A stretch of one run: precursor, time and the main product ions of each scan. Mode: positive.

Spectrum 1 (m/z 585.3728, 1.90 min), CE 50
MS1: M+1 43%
-----
84.0807 0.41
102.0913 1.00
167.1425 0.22
585.3735 0.38
-----

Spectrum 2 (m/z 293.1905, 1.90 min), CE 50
-----
54.2700 0.48
55.1884 0.48
63.8591 0.45
102.0914 0.57
106.8280 0.52
110.7795 0.45
148.0392 1.00
-----

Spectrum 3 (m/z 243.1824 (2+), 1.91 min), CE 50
-----
57.0698 0.03
58.0652 0.05
62.0599 0.15
67.0541 0.02
81.0697 0.20
84.0807 0.09
95.0855 0.02
102.0912 1.00
103.0947 0.02
123.1167 0.29
124.1210 0.02
128.1073 0.05
204.8488 0.02
243.1829 0.07
302.1957 0.21
424.3058 0.04
-----

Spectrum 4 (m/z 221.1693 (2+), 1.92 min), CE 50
-----
58.0650 1.00
62.0600 0.21
80.1002 0.12
81.0699 0.47
84.0810 0.13
90.5565 0.13
102.0914 0.90
123.1170 0.61
157.7840 0.12
179.5934 0.13
221.1679 0.28
251.3483 0.12
258.1698 0.38
344.0117 0.13
-----

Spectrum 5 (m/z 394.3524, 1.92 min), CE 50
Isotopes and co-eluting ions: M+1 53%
-----
182.1123 0.71
238.0547 0.74
257.9719 0.70
394.3485 1.00
-----

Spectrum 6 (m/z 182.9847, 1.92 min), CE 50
-----
45.9974 0.95
59.4515 0.81
79.6249 1.00
95.0855 0.96
181.3996 0.86
-----

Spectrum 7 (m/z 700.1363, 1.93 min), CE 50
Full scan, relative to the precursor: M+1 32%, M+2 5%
-----
78.0419 0.87
122.9622 0.88
500.8387 0.87
610.9009 0.98
665.1056 1.00
-----

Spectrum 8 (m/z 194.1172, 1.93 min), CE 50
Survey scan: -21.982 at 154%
-----
58.0653 0.37
107.0490 0.29
135.0444 0.97
194.1181 1.00
-----

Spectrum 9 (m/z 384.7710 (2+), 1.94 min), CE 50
-----
81.0699 0.34
84.0803 0.32
102.0913 1.00
109.6939 0.37
122.5568 0.32
145.8902 0.34
223.5123 0.32
340.8195 0.33
523.1190 0.35
-----

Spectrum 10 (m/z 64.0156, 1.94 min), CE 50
-----
41.5693 0.88
46.2240 0.87
62.0935 1.00
-----

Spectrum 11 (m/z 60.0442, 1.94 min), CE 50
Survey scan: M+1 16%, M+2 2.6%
-----
42.0338 0.01
43.0178 0.37
60.0443 1.00
-----

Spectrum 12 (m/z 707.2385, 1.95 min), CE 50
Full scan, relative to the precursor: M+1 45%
-----
76.9650 0.55
84.0895 0.64
335.3265 0.67
616.1745 0.82
617.1723 1.00
-----

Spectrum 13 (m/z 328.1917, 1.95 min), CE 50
-----
67.0794 0.27
81.0698 0.30
88.0565 0.32
123.1168 0.63
128.0874 0.46
299.8044 0.33
328.1913 1.00
-----

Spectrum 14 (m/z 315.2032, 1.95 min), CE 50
-----
72.9892 0.30
81.0699 0.43
83.7592 0.33
102.0916 1.00
179.7545 0.28
218.3713 0.31
-----

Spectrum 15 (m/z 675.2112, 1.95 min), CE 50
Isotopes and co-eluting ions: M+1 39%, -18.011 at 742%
-----
96.0467 0.70
269.7986 0.63
303.3031 0.64
365.9720 0.67
557.1589 0.79
558.1650 1.00
606.7631 0.66
-----

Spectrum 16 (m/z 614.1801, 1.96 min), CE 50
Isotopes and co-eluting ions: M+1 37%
-----
452.0934 0.01
454.1074 0.01
465.0971 0.02
466.1081 0.04
467.1120 0.02
468.1259 0.01
469.1316 0.01
479.1167 0.02
480.1230 0.07
481.1315 0.13
482.1439 0.02
483.1427 0.01
494.1371 0.02
495.1461 0.40
496.1539 0.61
496.2514 0.01
541.1573 0.01
554.1542 0.01
555.1669 0.65
614.1801 1.00
-----

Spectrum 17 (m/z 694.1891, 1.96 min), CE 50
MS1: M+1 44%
-----
87.9287 0.11
120.1393 0.09
483.1266 0.28
485.3260 0.12
497.1421 0.48
498.1497 0.70
557.1619 0.88
616.1750 1.00
663.4400 0.10
-----

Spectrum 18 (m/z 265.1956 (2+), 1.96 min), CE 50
-----
62.0600 0.19
63.1743 0.15
81.0699 0.21
86.9874 0.16
88.3488 0.15
102.0909 1.00
121.2569 0.16
123.1169 0.39
139.4665 0.17
150.1760 0.17
187.6082 0.18
265.1939 0.20
328.8499 0.19
-----

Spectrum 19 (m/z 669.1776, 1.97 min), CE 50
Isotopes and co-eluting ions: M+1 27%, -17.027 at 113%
-----
498.1451 1.00
557.1647 0.88
616.1724 0.91
648.8764 0.60
-----

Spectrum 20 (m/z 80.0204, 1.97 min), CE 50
-----
62.0141 0.55
63.9977 1.00
64.9970 0.98
65.0011 0.68
80.0205 0.97
-----

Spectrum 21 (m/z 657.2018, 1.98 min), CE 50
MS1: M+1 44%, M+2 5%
-----
102.2547 0.90
148.6944 0.91
150.7947 0.89
185.7680 0.84
217.5247 0.96
253.8456 1.00
-----

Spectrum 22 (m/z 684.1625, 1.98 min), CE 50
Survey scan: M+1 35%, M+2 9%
-----
122.9638 0.08
151.1849 0.10
233.1999 0.10
415.8050 0.09
497.1469 0.09
498.1542 0.27
508.1814 0.09
521.1395 1.00
550.1831 0.10
594.1647 0.64
612.1774 0.21
638.1592 0.22
656.1721 0.17
-----

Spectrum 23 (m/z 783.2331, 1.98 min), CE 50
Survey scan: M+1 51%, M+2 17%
-----
84.9605 0.02
169.8360 0.02
173.2205 0.02
468.1024 0.03
482.1206 0.03
483.1262 0.11
497.1424 0.36
498.0588 0.02
498.1501 0.56
557.0771 0.02
557.1631 0.74
557.2742 0.03
616.1755 1.00
-----

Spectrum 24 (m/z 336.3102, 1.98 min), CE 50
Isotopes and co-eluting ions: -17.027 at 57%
-----
145.4629 1.00
166.2119 0.86
334.2532 0.91
-----

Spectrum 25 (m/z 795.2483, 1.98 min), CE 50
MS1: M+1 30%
-----
92.0618 0.23
338.4126 0.25
497.1393 0.43
498.1487 0.57
557.1632 0.73
616.1771 1.00
-----

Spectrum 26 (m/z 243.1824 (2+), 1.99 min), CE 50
-----
57.0699 0.03
58.0651 0.05
62.0598 0.16
67.0542 0.04
69.7692 0.02
79.0546 0.02
81.0697 0.20
84.0807 0.08
95.0854 0.03
102.0911 1.00
103.0947 0.02
121.9276 0.02
123.1166 0.25
128.1068 0.04
134.4424 0.02
137.9783 0.02
243.1823 0.08
302.1956 0.20
303.1990 0.02
350.7249 0.02
424.3065 0.03
-----

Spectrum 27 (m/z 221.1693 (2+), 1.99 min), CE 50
-----
51.0314 0.13
51.5706 0.11
58.0650 1.00
62.0602 0.32
63.3501 0.11
81.0699 0.54
102.0914 0.79
109.0053 0.12
123.1170 0.46
221.1693 0.24
258.1699 0.44
315.4007 0.13
-----

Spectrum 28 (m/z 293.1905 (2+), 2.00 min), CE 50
-----
62.6114 0.73
123.1164 0.76
129.0186 0.73
182.6691 1.00
356.4326 0.81
-----

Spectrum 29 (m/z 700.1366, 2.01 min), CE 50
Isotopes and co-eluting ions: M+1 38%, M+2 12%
-----
130.0439 0.94
538.4016 0.91
555.8295 0.97
672.7819 1.00
-----

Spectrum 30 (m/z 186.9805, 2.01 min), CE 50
-----
86.0216 0.52
119.9751 1.00
-----

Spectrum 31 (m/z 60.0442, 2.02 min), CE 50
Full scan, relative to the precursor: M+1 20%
-----
42.0337 0.01
43.0178 0.37
60.0443 1.00
-----

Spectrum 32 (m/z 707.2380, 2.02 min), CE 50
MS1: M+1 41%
-----
249.1006 0.66
616.1727 0.88
617.1777 1.00
648.1756 0.59
-----

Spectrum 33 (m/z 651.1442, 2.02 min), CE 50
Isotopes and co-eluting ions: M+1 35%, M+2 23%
-----
94.0083 0.10
94.1003 0.11
275.0480 0.11
407.4089 0.09
460.5444 0.09
467.0951 0.14
481.1138 0.17
482.1194 0.40
483.1308 0.49
495.1288 0.11
496.1376 0.13
497.1407 0.74
498.1492 0.43
541.1299 0.30
542.1438 0.34
556.1549 0.16
557.1618 0.48
592.1274 0.19
615.1648 1.00
616.1748 0.19
651.1430 0.23
-----

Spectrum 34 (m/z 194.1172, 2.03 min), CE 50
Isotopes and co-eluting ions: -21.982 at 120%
-----
58.0651 0.34
71.4183 0.26
72.1579 0.30
81.6880 0.23
135.0443 1.00
171.5968 0.24
194.1178 0.47
-----

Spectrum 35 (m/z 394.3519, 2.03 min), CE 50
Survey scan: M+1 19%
-----
56.4000 0.83
60.8400 1.00
94.5690 0.95
125.3972 0.86
144.7464 0.82
230.6824 0.85
317.8308 0.84
385.9498 0.93
394.3493 0.99
-----

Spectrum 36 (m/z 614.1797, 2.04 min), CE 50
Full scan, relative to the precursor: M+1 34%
-----
78.9542 0.01
137.0034 0.01
140.8299 0.01
437.8991 0.01
465.0944 0.02
466.1075 0.05
467.1164 0.01
468.1217 0.01
469.1310 0.01
479.1151 0.03
480.1241 0.08
481.1298 0.16
482.1371 0.03
494.1387 0.03
495.1463 0.47
496.1541 0.81
496.2523 0.01
540.1437 0.01
541.1506 0.01
555.1669 0.78
614.1801 1.00
-----

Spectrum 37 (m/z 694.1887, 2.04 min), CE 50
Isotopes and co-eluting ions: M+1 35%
-----
141.1183 0.09
168.0135 0.09
178.1657 0.09
273.1704 0.09
421.0808 0.11
497.1406 0.44
498.1482 0.51
521.0206 0.13
557.1612 0.69
616.1750 1.00
-----

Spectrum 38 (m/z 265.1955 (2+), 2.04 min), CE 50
-----
71.8992 0.20
81.0699 0.30
93.5691 0.19
102.0910 1.00
123.1172 0.24
145.8455 0.17
146.1182 0.20
179.7547 0.16
195.2911 0.15
196.8061 0.16
-----

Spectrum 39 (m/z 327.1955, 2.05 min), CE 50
-----
81.0699 0.59
87.0599 0.48
123.1171 0.48
127.0918 0.47
317.2596 0.24
327.1973 1.00
-----

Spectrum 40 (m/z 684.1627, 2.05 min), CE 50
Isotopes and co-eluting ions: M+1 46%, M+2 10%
-----
73.0468 0.10
94.9065 0.09
157.0772 0.08
485.1380 0.10
498.1498 0.26
521.1387 1.00
550.1779 0.14
579.1420 0.20
594.1689 0.59
612.1771 0.13
638.1649 0.17
656.1682 0.22
-----

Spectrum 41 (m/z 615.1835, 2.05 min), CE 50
-----
113.8986 0.03
136.9332 0.03
234.1004 0.03
466.1064 0.03
467.1068 0.05
480.1163 0.03
481.1271 0.11
482.1314 0.15
483.1323 0.05
495.1441 0.10
496.1496 0.54
497.1549 0.83
498.1500 0.20
555.1675 0.05
556.1701 0.75
556.2800 0.04
557.1639 0.19
615.1831 1.00
-----

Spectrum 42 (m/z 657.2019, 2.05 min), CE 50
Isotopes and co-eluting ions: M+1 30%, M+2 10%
-----
82.0249 0.87
82.0892 0.82
156.1907 0.93
165.1841 0.77
178.1293 0.84
184.7756 0.86
228.0181 0.82
273.3015 0.80
325.2891 0.81
329.8822 0.86
342.7378 0.79
374.7753 0.93
407.6526 0.79
488.5957 0.85
496.4579 0.76
502.2030 0.83
502.2935 0.82
561.1390 0.83
585.5651 1.00
600.4980 0.91
614.4772 0.84
623.0604 0.76
-----

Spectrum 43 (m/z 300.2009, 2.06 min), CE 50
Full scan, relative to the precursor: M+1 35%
-----
52.5244 0.94
83.6239 0.96
89.0601 1.00
113.4089 0.96
223.2497 0.91
-----

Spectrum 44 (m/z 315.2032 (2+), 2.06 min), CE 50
-----
89.1345 0.35
102.0913 1.00
123.1174 0.43
132.2107 0.42
228.4306 0.58
527.9475 0.41
-----

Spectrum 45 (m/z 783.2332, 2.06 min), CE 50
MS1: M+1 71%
-----
285.7912 0.08
461.1011 0.07
483.1248 0.10
497.1434 0.24
498.1493 0.63
557.1621 0.82
616.1744 1.00
657.2006 0.09
-----

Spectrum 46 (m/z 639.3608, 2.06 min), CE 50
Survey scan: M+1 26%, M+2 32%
-----
102.0915 1.00
111.8565 0.30
302.1976 0.54
525.2128 0.34
578.7401 0.36
-----

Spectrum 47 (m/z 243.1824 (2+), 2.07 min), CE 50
-----
53.3677 0.02
57.0699 0.02
58.0652 0.05
62.0599 0.16
67.0543 0.03
72.1166 0.02
81.0698 0.20
84.0806 0.09
85.0649 0.02
95.0857 0.03
102.0912 1.00
123.1168 0.29
128.1076 0.03
243.1832 0.10
302.1956 0.23
303.2008 0.02
322.0604 0.02
424.3036 0.04
472.2202 0.02
-----

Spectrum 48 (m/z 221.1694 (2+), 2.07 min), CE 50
-----
58.0649 1.00
62.0602 0.17
81.0700 0.47
84.0809 0.14
102.0912 0.95
123.1173 0.36
180.4232 0.11
180.4517 0.10
221.1703 0.20
251.4827 0.12
258.1709 0.39
333.7851 0.11
-----

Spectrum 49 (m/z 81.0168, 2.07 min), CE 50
-----
63.0065 0.12
65.9934 0.22
73.0919 0.04
81.0168 1.00
-----

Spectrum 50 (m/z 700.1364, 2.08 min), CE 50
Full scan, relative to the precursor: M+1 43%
-----
77.8974 0.82
114.8820 1.00
250.3120 0.97
448.8225 0.89
-----

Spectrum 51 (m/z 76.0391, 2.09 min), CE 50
-----
51.9332 0.38
76.0394 1.00
-----

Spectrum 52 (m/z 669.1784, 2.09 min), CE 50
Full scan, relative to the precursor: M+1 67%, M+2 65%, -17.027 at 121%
-----
120.1206 0.44
288.3004 0.45
331.0509 0.48
349.2247 0.41
463.9126 0.48
497.1441 0.58
498.1462 0.44
557.1611 0.77
616.1759 1.00
-----

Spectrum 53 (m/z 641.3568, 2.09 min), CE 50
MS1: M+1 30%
-----
68.6633 0.44
76.8283 0.42
102.0915 1.00
111.0187 0.53
122.3137 0.43
185.5210 0.43
302.1965 0.54
-----

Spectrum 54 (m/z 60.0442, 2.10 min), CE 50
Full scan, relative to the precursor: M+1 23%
-----
42.0338 0.01
43.0178 0.34
60.0443 1.00
-----

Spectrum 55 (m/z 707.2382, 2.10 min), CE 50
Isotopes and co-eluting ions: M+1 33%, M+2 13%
-----
75.6965 0.91
80.8333 1.00
102.0749 0.81
228.8429 0.82
-----

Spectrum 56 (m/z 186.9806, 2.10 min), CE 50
-----
77.2045 0.92
83.1754 0.88
95.4765 0.82
102.3826 0.72
111.2150 0.95
128.6083 0.83
176.5722 0.83
180.5829 1.00
181.6141 0.74
183.6063 0.95
-----

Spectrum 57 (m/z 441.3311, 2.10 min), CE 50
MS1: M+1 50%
-----
50.3037 0.17
69.2580 0.16
71.1809 0.16
76.8748 0.18
82.2031 0.16
102.0912 1.00
323.6219 0.15
431.5473 0.17
441.3371 0.22
-----

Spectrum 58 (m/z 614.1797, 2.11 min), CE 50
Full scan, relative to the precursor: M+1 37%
-----
90.8583 0.01
173.9616 0.01
454.1107 0.02
465.1008 0.03
466.1071 0.05
467.1135 0.02
468.1263 0.02
469.1298 0.02
479.1144 0.03
480.1242 0.09
481.1316 0.15
494.1385 0.04
495.0541 0.02
495.1467 0.45
496.1542 0.77
540.1398 0.02
541.1564 0.01
555.1674 0.81
614.1804 1.00
-----

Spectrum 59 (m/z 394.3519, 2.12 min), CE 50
-----
60.8495 0.79
61.1531 0.76
116.6091 0.85
148.6364 0.88
209.3309 0.75
254.6097 1.00
329.7747 0.88
346.0292 0.96
373.5590 0.86
-----

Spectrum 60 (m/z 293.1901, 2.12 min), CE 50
-----
69.9705 0.48
84.0804 0.48
96.9615 0.56
102.0915 0.85
145.0504 0.49
175.8448 0.45
202.1065 1.00
-----

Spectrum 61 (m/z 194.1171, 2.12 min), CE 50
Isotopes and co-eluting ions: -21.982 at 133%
-----
45.8182 0.26
46.4286 0.31
135.0441 1.00
194.1174 0.61
-----

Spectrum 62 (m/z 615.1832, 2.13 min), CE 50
-----
466.1039 0.04
467.0982 0.02
480.1212 0.04
481.1284 0.07
482.1340 0.13
483.1307 0.06
495.1452 0.09
496.1499 0.57
497.1545 0.81
498.1519 0.24
541.1462 0.03
555.1645 0.03
556.1710 0.70
556.2814 0.03
557.1619 0.18
615.1830 1.00
-----

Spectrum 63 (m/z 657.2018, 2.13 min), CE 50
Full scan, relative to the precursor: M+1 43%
-----
115.1528 0.84
181.8226 0.78
296.0820 0.85
303.8697 0.76
418.9443 1.00
439.9877 0.76
456.2433 0.75
509.6836 0.87
616.1811 0.88
-----

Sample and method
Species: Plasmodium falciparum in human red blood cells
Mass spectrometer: Thermo Orbitrap Exploris 240
Treatment: vehicle (DMSO)
Strain: PfD7-GFP
Time: 8 h
Material: red blood cells
Health: infected
Run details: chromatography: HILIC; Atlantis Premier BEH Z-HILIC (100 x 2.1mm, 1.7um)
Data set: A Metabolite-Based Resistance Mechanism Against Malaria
